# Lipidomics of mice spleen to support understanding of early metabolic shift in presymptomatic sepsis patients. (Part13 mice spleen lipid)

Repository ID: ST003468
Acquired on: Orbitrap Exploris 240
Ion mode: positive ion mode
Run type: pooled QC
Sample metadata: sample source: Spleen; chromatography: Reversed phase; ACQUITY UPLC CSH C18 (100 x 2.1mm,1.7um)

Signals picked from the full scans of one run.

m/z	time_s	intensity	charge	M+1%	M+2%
892.216	820	1.8e6	-	-	-
893.213	820	1.8e6	-	-	-
1024.365	820	1.6e6	-	-	-
586.541	821	4.6e6	1	38	-
1160.003	821	4.3e6	1	79	-
1286.271	821	4.1e6	-	-	-
1176.286	821	4.0e6	1	111	108
1162.280	821	3.6e6	-	-	-
1211.275	821	1.9e6	-	-	-
1117.229	821	1.9e6	-	-	-
1175.284	821	1.8e6	-	-	-
1157.184	821	1.6e6	-	-	-
1155.188	821	1.5e6	-	-	-
891.220	821	1.4e6	-	-	-
1026.361	821	1.2e6	-	-	-
704.212	821	6.0e5	-	-	-
551.503	821	4.2e6	1	30	-
607.470	821	3.3e6	1	37	-
1342.335	821	2.4e6	-	-	-
1084.344	821	2.1e6	1	93	84
722.528	821	1.7e6	1	60	-
1301.339	821	1.1e6	-	-	-
1256.280	821	1.1e6	-	-	-
1159.184	821	1.0e6	-	-	-
1266.342	821	1.0e6	-	-	-
778.232	821	6.8e5	-	-	-
554.176	821	6.7e5	-	-	-
665.461	821	5.8e5	-	-	-
1209.282	822	3.0e6	-	-	-
1206.295	822	1.8e6	-	-	-
1238.266	822	1.5e6	1	52	47
1344.333	822	1.4e6	1	47	-
629.551	822	8.7e5	-	-	-
1264.349	822	7.7e5	-	-	-
1104.194	822	7.5e5	-	-	-
1328.314	822	6.6e5	-	-	-
739.552	822	6.4e5	-	-	-
1349.235	822	6.1e5	-	-	-
1414.222	823	2.1e6	1	113	-
1268.253	823	1.9e6	-	-	-
1428.238	823	1.5e6	1	114	-
1266.259	823	1.2e6	1	120	-
628.195	823	1.0e6	-	-	-
852.685	823	6.0e5	-	-	-
1023.381	823	5.7e5	-	-	-
842.663	823	2.1e6	1	64	-
1270.244	823	1.8e6	-	-	-
782.607	823	1.5e6	1	56	-
1042.225	823	1.2e6	-	-	-
1224.249	823	9.9e5	1	61	-
1409.120	823	6.3e5	-	-	-
1413.211	823	4.9e5	-	-	-
612.557	824	4.7e6	1	42	-
617.512	824	3.9e6	1	35	-
708.512	824	1.5e6	-	-	-
633.486	824	1.4e6	-	-	-
756.591	824	5.2e5	-	-	-
951.326	825	3.5e6	-	-	-
1339.190	825	3.1e6	1	110	75
964.338	825	2.3e6	1	76	-
1338.188	825	2.3e6	-	-	-
683.501	825	1.8e6	1	30	-
978.354	825	1.8e6	1	87	-
1044.224	825	1.4e6	-	-	-
1320.073	825	9.4e5	-	-	-
1401.303	825	8.6e5	-	-	-
1317.071	825	7.0e5	-	-	-
356.070	825	6.7e5	-	-	-
667.528	825	4.2e6	1	46	-
950.324	825	3.7e6	-	-	-
1324.173	825	2.5e6	1	108	-
892.681	825	2.2e6	1	51	-
923.412	825	1.1e6	-	-	-
1381.238	825	5.8e5	-	-	-
908.279	826	4.1e6	-	-	-
909.280	826	3.8e6	1	69	45
1208.286	826	3.0e6	-	-	-
1210.278	826	2.3e6	-	-	-
1207.296	826	2.0e6	-	-	-
1026.283	826	1.6e6	1	69	73
372.102	826	5.7e5	-	-	-
1447.160	827	6.3e6	1	115	98
1446.159	827	4.4e6	-	-	-
929.223	827	4.1e6	1	92	95
1116.351	827	1.9e6	-	-	-
1118.347	827	1.2e6	-	-	-
1212.273	827	1.1e6	-	-	-
1045.219	827	7.8e5	1	79	-
939.290	827	5.4e5	-	-	-
889.233	827	7.4e6	-	-	-
1132.274	827	6.5e6	-	-	-
945.200	827	4.2e6	1	90	83
998.289	827	3.1e6	-	-	-
643.527	827	2.4e6	1	43	-
817.193	827	2.1e6	-	-	-
1177.291	827	2.1e6	-	-	-
1023.219	827	2.1e6	1	91	89
1026.217	827	2.1e6	1	37	-
818.194	827	2.0e6	-	-	-
819.191	827	1.8e6	1	49	-
693.565	827	1.8e6	1	39	-
688.611	827	1.7e6	1	47	26
1244.175	827	1.6e6	-	-	-
866.666	827	1.5e6	1	42	-
1043.226	827	1.3e6	-	-	-
1155.182	827	1.1e6	-	-	-
907.246	827	9.6e5	-	-	-
848.272	827	9.2e5	1	83	-
750.558	827	7.6e5	-	-	-
1099.219	827	7.2e5	1	87	95
1238.365	827	5.9e5	-	-	-
1181.294	827	5.1e5	-	-	-
638.572	828	6.5e6	1	47	10
950.280	828	1.2e6	-	-	-
1348.237	828	1.2e6	-	-	-
1189.344	828	1.1e6	-	-	-
659.502	828	9.0e5	-	-	-
1002.287	828	7.9e5	-	-	-
834.220	828	7.8e5	1	55	-
1358.307	828	7.3e5	1	84	-
1102.299	828	7.0e5	-	-	-
852.250	828	6.4e5	-	-	-
629.196	828	6.3e5	-	-	-
1476.191	828	6.1e5	-	-	-
1223.328	828	2.2e6	1	79	68
1222.328	828	1.6e6	-	-	-
1086.282	828	1.2e6	1	90	76
1460.211	828	9.2e5	1	110	-
300.145	828	5.9e5	-	-	-
1279.383	828	4.9e5	-	-	-
1344.241	829	1.4e6	1	126	-
1198.139	829	1.2e6	1	105	67
1197.138	829	8.9e5	-	-	-
288.922	829	5.2e5	-	-	-
526.431	829	5.0e5	-	-	-
1207.320	830	1.7e6	-	-	-
1206.319	830	1.3e6	-	-	-
702.214	830	1.2e6	-	-	-
616.564	830	9.5e5	-	-	-
1100.299	830	7.8e5	-	-	-
1375.358	830	7.8e5	-	-	-
1142.220	830	3.3e6	-	-	-
594.582	830	3.1e6	1	41	-
1371.164	830	3.0e6	1	110	95
1108.399	830	2.7e6	1	104	93
1117.335	830	2.3e6	-	-	-
1370.164	830	2.2e6	-	-	-
868.680	830	1.8e6	1	39	-
620.598	830	1.8e6	-	-	-
1427.224	830	1.8e6	1	118	-
667.671	830	9.5e5	-	-	-
1084.185	830	8.9e5	1	107	-
1432.232	830	7.0e5	-	-	-
1246.285	830	4.9e5	-	-	-
1143.222	831	3.8e6	1	81	49
1102.317	831	3.3e6	1	96	95
1203.227	831	2.5e6	-	-	-
1257.107	831	2.5e6	1	99	-
1263.193	831	2.4e6	-	-	-
1041.248	831	2.4e6	1	65	-
1039.251	831	2.1e6	1	93	-
1244.135	831	1.8e6	1	68	-
1262.193	831	1.7e6	-	-	-
1202.227	831	1.6e6	-	-	-
576.571	831	1.4e6	-	-	-
1426.225	831	1.3e6	-	-	-
696.240	831	1.2e6	1	66	-
709.514	831	1.2e6	-	-	-
1101.302	831	9.4e5	-	-	-
774.601	831	8.9e5	-	-	-
1083.185	831	6.8e5	-	-	-
1360.301	831	6.6e5	-	-	-
815.700	832	6.5e6	1	59	16
1278.223	832	6.0e6	1	123	-
1218.256	832	4.1e6	1	116	-
1158.362	832	3.5e6	1	92	94
949.198	832	1.3e6	1	91	100
848.637	832	1.2e6	1	63	-
1307.256	832	7.9e5	1	111	91
1247.287	832	6.1e5	1	109	-
1189.361	832	5.8e5	-	-	-
1234.368	832	5.3e5	-	-	-
1321.268	832	5.1e5	-	-	-
1270.259	832	4.8e6	1	64	30
1287.271	832	3.4e6	-	-	-
1323.328	832	1.9e6	1	130	-
792.671	832	1.7e6	1	61	-
1327.315	832	1.2e6	-	-	-
1176.545	832	6.7e5	1	76	-
610.625	832	6.1e5	-	-	-
565.567	832	5.9e5	-	-	-
1054.220	833	3.3e6	1	99	77
1068.240	833	2.5e6	1	92	94
789.684	833	2.1e6	1	41	-
664.588	833	1.5e6	-	-	-
1313.301	833	6.6e5	-	-	-
1082.255	834	6.9e6	-	-	-
806.648	834	4.6e6	1	45	-
1284.274	834	3.6e6	1	117	-
1333.222	834	1.9e6	-	-	-
